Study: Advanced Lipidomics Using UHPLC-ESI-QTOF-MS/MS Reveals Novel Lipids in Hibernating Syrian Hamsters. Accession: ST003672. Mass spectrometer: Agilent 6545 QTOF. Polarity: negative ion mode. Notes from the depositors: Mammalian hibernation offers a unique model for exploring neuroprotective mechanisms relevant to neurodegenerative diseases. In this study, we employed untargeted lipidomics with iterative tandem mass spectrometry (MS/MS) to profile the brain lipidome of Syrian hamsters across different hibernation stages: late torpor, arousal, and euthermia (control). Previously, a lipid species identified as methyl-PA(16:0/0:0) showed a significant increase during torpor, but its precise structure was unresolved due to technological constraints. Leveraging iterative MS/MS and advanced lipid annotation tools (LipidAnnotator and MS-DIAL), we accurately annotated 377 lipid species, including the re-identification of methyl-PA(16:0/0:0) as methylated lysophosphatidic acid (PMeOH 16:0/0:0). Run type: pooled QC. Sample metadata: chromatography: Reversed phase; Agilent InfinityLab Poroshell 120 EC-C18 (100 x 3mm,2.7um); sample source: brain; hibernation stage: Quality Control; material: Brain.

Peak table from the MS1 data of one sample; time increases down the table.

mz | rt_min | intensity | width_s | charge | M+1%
870.663 | 11.84 | 3.7e3 | 3 | - | -
956.702 | 11.84 | 2.8e3 | 4 | 1 | 59
1510.155 | 11.84 | 2.5e3 | 3 | 1 | 90
1604.241 | 11.84 | 2.5e3 | 3 | 1 | 93
898.674 | 11.84 | 2.2e3 | 3 | 1 | 54
1598.297 | 11.84 | 1.9e3 | 2 | 1 | 107
1124.835 | 11.84 | 1.9e3 | 3 | 1 | 82
952.723 | 11.84 | 1.8e3 | 3 | 1 | 64
1076.836 | 11.84 | 1.8e3 | 3 | 1 | 78
1090.846 | 11.84 | 1.8e3 | 3 | 1 | 71
930.686 | 11.84 | 1.8e3 | 3 | - | -
1122.820 | 11.84 | 1.7e3 | 2 | 1 | 79
923.690 | 11.84 | 1.6e3 | 3 | - | -
928.669 | 11.84 | 1.5e3 | 4 | - | -
1110.821 | 11.84 | 1.4e3 | 2 | 1 | 81
964.671 | 11.84 | 1.3e3 | 3 | - | -
883.667 | 11.84 | 1.3e3 | 4 | - | -
866.615 | 11.84 | 1.2e3 | 2 | - | -
1578.223 | 11.84 | 1.1e3 | 2 | - | -
533.386 | 11.84 | 7.7e2 | 5 | - | -
1102.852 | 11.85 | 5.7e3 | 4 | 1 | 69
1136.836 | 11.85 | 4.9e3 | 3 | 1 | 74
1080.901 | 11.85 | 4.9e3 | 4 | 1 | 76
1672.311 | 11.85 | 3.0e3 | 2 | 1 | 106
610.576 | 11.85 | 2.9e3 | 3 | 1 | 45
1662.247 | 11.85 | 2.1e3 | 3 | 1 | 111
1646.294 | 11.85 | 2.1e3 | 2 | 1 | 97
916.669 | 11.85 | 1.9e3 | 3 | - | -
1144.898 | 11.85 | 1.9e3 | 2 | 1 | 68
914.688 | 11.85 | 1.8e3 | 2 | - | -
1103.730 | 11.85 | 1.8e3 | 2 | 1 | 88
815.624 | 11.85 | 1.6e3 | 3 | 1 | 65
1054.884 | 11.85 | 1.5e3 | 3 | 1 | 67
921.648 | 11.85 | 1.3e3 | 2 | - | -
880.575 | 11.85 | 1.2e3 | 3 | - | -
944.698 | 11.85 | 1.1e3 | 5 | - | -
882.615 | 11.85 | 1.0e3 | 3 | - | -
1532.136 | 11.85 | 9.1e2 | 4 | 1 | 108
640.586 | 11.86 | 3.1e3 | 3 | 1 | 40
982.656 | 11.86 | 2.0e3 | 4 | 1 | 65
1129.746 | 11.86 | 1.5e3 | 2 | - | -
922.643 | 11.86 | 1.3e3 | 3 | - | -
904.592 | 11.87 | 3.4e3 | 5 | 1 | 58
905.638 | 11.87 | 2.3e3 | 4 | - | -
962.651 | 11.87 | 1.9e3 | 5 | - | -
879.616 | 11.87 | 1.7e3 | 2 | - | -
1022.672 | 11.88 | 3.5e3 | 5 | 1 | 55
918.669 | 11.88 | 2.9e3 | 2 | - | -
415.306 | 11.88 | 2.4e3 | 4 | - | -
389.290 | 11.88 | 2.3e3 | 7 | - | -
1044.653 | 11.88 | 1.8e3 | 3 | - | -
849.754 | 11.88 | 1.4e3 | 2 | - | -
668.517 | 11.88 | 1.1e3 | 7 | - | -
1070.669 | 11.88 | 6.3e3 | 3 | 1 | 58
118.923 | 11.88 | 6.2e3 | 3 | - | -
293.176 | 11.88 | 5.4e3 | 395 | - | -
1000.584 | 11.88 | 4.7e3 | 3 | 1 | 49
319.230 | 11.88 | 2.9e3 | 103 | - | -
812.534 | 11.88 | 2.1e3 | 3 | - | -
843.596 | 11.88 | 2.0e3 | 9 | - | -
830.671 | 11.88 | 2.0e3 | 4 | 1 | 55
943.642 | 11.88 | 1.9e3 | 9 | 1 | 72
1152.671 | 11.88 | 1.7e3 | 3 | - | -
696.613 | 11.88 | 1.4e3 | 3 | - | -
852.564 | 11.88 | 1.3e3 | 6 | - | -
441.260 | 11.88 | 1.1e3 | 2 | - | -
132.922 | 11.88 | 1.1e3 | 2 | - | -
433.318 | 11.88 | 9.5e2 | 4 | - | -
285.221 | 11.89 | 5.9e3 | 4 | - | -
417.321 | 11.89 | 5.8e3 | 4 | 1 | 29
305.214 | 11.89 | 5.7e3 | 393 | 1 | 21
856.686 | 11.89 | 4.8e3 | 3 | 1 | 63
523.330 | 11.89 | 4.8e3 | 17 | 1 | 43
899.771 | 11.89 | 4.5e3 | 3 | 1 | 55
675.541 | 11.89 | 4.3e3 | 3 | 1 | 48
682.510 | 11.89 | 3.7e3 | 2 | - | -
927.801 | 11.89 | 3.3e3 | 3 | 1 | 63
856.605 | 11.89 | 3.2e3 | 17 | - | -
691.551 | 11.89 | 2.8e3 | 3 | 1 | 45
286.224 | 11.89 | 2.0e3 | 2 | - | -
839.555 | 11.89 | 1.9e3 | 8 | - | -
635.525 | 11.89 | 1.8e3 | 4 | - | -
663.526 | 11.89 | 1.8e3 | 2 | - | -
278.186 | 11.89 | 1.8e3 | 31 | - | -
1082.586 | 11.89 | 1.6e3 | 2 | - | -
796.664 | 11.89 | 1.3e3 | 2 | - | -
711.435 | 11.89 | 1.3e3 | 12 | - | -
611.364 | 11.89 | 1.3e3 | 6 | - | -
205.159 | 11.89 | 1.2e3 | 12 | - | -
213.185 | 11.89 | 1.1e3 | 5 | - | -
299.257 | 11.89 | 9.6e2 | 3 | - | -
303.231 | 11.90 | 5.7e3 | 4 | 1 | 29
848.807 | 11.90 | 5.5e3 | 3 | 1 | 54
419.301 | 11.90 | 4.6e3 | 20 | 1 | 37
676.599 | 11.90 | 4.0e3 | 3 | 1 | 55
752.550 | 11.90 | 3.4e3 | 2 | 1 | 61
437.289 | 11.90 | 3.0e3 | 3 | - | -
689.539 | 11.90 | 2.6e3 | 3 | - | -
724.518 | 11.90 | 2.6e3 | 2 | - | -
725.521 | 11.90 | 2.1e3 | 2 | - | -
740.640 | 11.90 | 1.9e3 | 3 | - | -
593.408 | 11.90 | 1.9e3 | 15 | - | -
519.369 | 11.90 | 1.8e3 | 13 | 1 | 45
697.542 | 11.90 | 1.7e3 | 5 | - | -
945.602 | 11.90 | 1.6e3 | 6 | - | -
292.202 | 11.90 | 1.5e3 | 26 | - | -
803.642 | 11.90 | 1.4e3 | 3 | - | -
212.062 | 11.90 | 1.2e3 | 16 | - | -
1026.601 | 11.90 | 1.1e3 | 2 | - | -
743.612 | 11.90 | 9.3e2 | 2 | - | -
732.576 | 11.91 | 5.3e3 | 5 | 1 | 46
618.582 | 11.91 | 5.2e3 | 4 | 1 | 46
638.573 | 11.91 | 2.4e3 | 3 | - | -
874.823 | 11.91 | 1.4e3 | 2 | - | -
902.852 | 11.91 | 1.0e3 | 4 | - | -
1054.675 | 11.92 | 5.1e3 | 3 | 1 | 62
1564.247 | 11.92 | 3.8e3 | 2 | 1 | 98
1134.856 | 11.92 | 2.2e3 | 2 | 1 | 63
1590.262 | 11.92 | 2.2e3 | 2 | 1 | 94
1100.873 | 11.92 | 2.1e3 | 3 | 1 | 73
1114.889 | 11.92 | 1.6e3 | 2 | - | -
809.585 | 11.92 | 1.6e3 | 18 | - | -
889.597 | 11.92 | 1.4e3 | 2 | - | -
1618.339 | 11.93 | 5.9e3 | 2 | 1 | 109
1092.937 | 11.93 | 5.7e3 | 3 | 1 | 84
972.671 | 11.93 | 4.7e3 | 3 | 1 | 55
892.694 | 11.93 | 4.7e3 | 4 | 1 | 66
1064.906 | 11.93 | 4.1e3 | 3 | 1 | 73
636.592 | 11.93 | 3.2e3 | 4 | 1 | 56
896.644 | 11.93 | 3.1e3 | 3 | 1 | 44
940.706 | 11.93 | 2.9e3 | 2 | - | -
1114.695 | 11.93 | 2.3e3 | 3 | 1 | 46
792.590 | 11.93 | 2.2e3 | 5 | - | -
890.592 | 11.93 | 2.2e3 | 3 | 1 | 72
1086.858 | 11.93 | 2.2e3 | 3 | 1 | 81
1120.843 | 11.93 | 2.0e3 | 3 | - | -
929.651 | 11.93 | 1.8e3 | 4 | - | -
1136.678 | 11.93 | 1.8e3 | 2 | 1 | 67
1006.676 | 11.93 | 1.5e3 | 2 | - | -
1148.873 | 11.93 | 1.4e3 | 2 | - | -
223.081 | 11.93 | 1.2e3 | 40 | - | -
624.570 | 11.93 | 3.8e3 | 28 | - | -
661.539 | 11.93 | 3.4e3 | 8 | 1 | 54
1117.699 | 11.93 | 3.3e3 | 4 | 1 | 58
927.675 | 11.93 | 3.0e3 | 2 | - | -
599.344 | 11.93 | 2.6e3 | 35 | - | -
769.621 | 11.93 | 2.2e3 | 2 | 1 | 50
493.337 | 11.93 | 1.7e3 | 119 | - | -
1199.702 | 11.93 | 1.5e3 | 3 | - | -
354.344 | 11.93 | 1.4e3 | 30 | - | -
1009.672 | 11.93 | 9.9e2 | 2 | - | -
339.325 | 11.94 | 5.6e3 | 38 | 1 | 28
553.498 | 11.94 | 5.0e3 | 3 | 1 | 49
778.609 | 11.94 | 3.7e3 | 3 | - | -
601.341 | 11.94 | 1.7e3 | 36 | - | -
625.563 | 11.94 | 1.6e3 | 10 | - | -
829.583 | 11.94 | 1.2e3 | 3 | - | -
533.387 | 11.94 | 1.2e3 | 5 | - | -
695.629 | 11.95 | 4.1e3 | 4 | 1 | 45
830.588 | 11.95 | 3.4e3 | 63 | - | -
930.641 | 11.95 | 3.1e3 | 6 | 1 | 59
1024.688 | 11.96 | 5.2e3 | 3 | 1 | 58
710.628 | 11.96 | 4.1e3 | 3 | 1 | 55
1072.685 | 11.96 | 3.5e3 | 3 | - | -
990.681 | 11.96 | 3.1e3 | 3 | 1 | 64
1000.737 | 11.96 | 3.0e3 | 2 | 1 | 61
1046.669 | 11.96 | 2.8e3 | 3 | 1 | 59
964.667 | 11.96 | 2.6e3 | 3 | 1 | 71
684.610 | 11.96 | 2.6e3 | 3 | 1 | 51
776.551 | 11.96 | 2.3e3 | 3 | 1 | 47
928.869 | 11.96 | 2.2e3 | 3 | 1 | 64
1084.930 | 11.96 | 2.1e3 | 2 | - | -
699.576 | 11.96 | 2.0e3 | 3 | 1 | 58
1110.948 | 11.96 | 1.9e3 | 2 | - | -
936.592 | 11.96 | 1.6e3 | 3 | - | -
1583.261 | 11.96 | 1.2e3 | 2 | - | -
1154.688 | 11.96 | 1.0e3 | 3 | - | -
854.589 | 11.97 | 4.6e3 | 4 | 1 | 53
453.393 | 11.97 | 3.8e3 | 33 | 1 | 31
960.641 | 11.97 | 3.4e3 | 3 | 1 | 69
932.611 | 11.97 | 3.3e3 | 4 | 1 | 66
986.659 | 11.97 | 3.1e3 | 3 | 1 | 78
893.673 | 11.97 | 2.6e3 | 2 | - | -
857.608 | 11.97 | 2.5e3 | 10 | - | -
667.515 | 11.97 | 2.3e3 | 20 | - | -
959.636 | 11.97 | 1.9e3 | 3 | - | -
958.719 | 11.97 | 1.5e3 | 2 | - | -
906.599 | 11.97 | 1.4e3 | 4 | - | -
710.565 | 11.97 | 1.3e3 | 13 | - | -
199.169 | 11.97 | 1.1e3 | 5 | - | -
880.603 | 11.98 | 6.1e3 | 4 | 1 | 56
981.704 | 11.98 | 3.8e3 | 2 | - | -
824.579 | 11.98 | 2.8e3 | 4 | 1 | 60
962.608 | 11.98 | 2.1e3 | 4 | 1 | 58
1104.868 | 11.98 | 2.0e3 | 4 | 1 | 88
523.472 | 11.98 | 1.8e3 | 43 | - | -
1062.703 | 11.98 | 1.8e3 | 2 | 1 | 70
1118.883 | 11.98 | 1.5e3 | 2 | 1 | 61
1034.756 | 11.98 | 1.5e3 | 2 | - | -
1152.867 | 11.98 | 1.1e3 | 2 | - | -
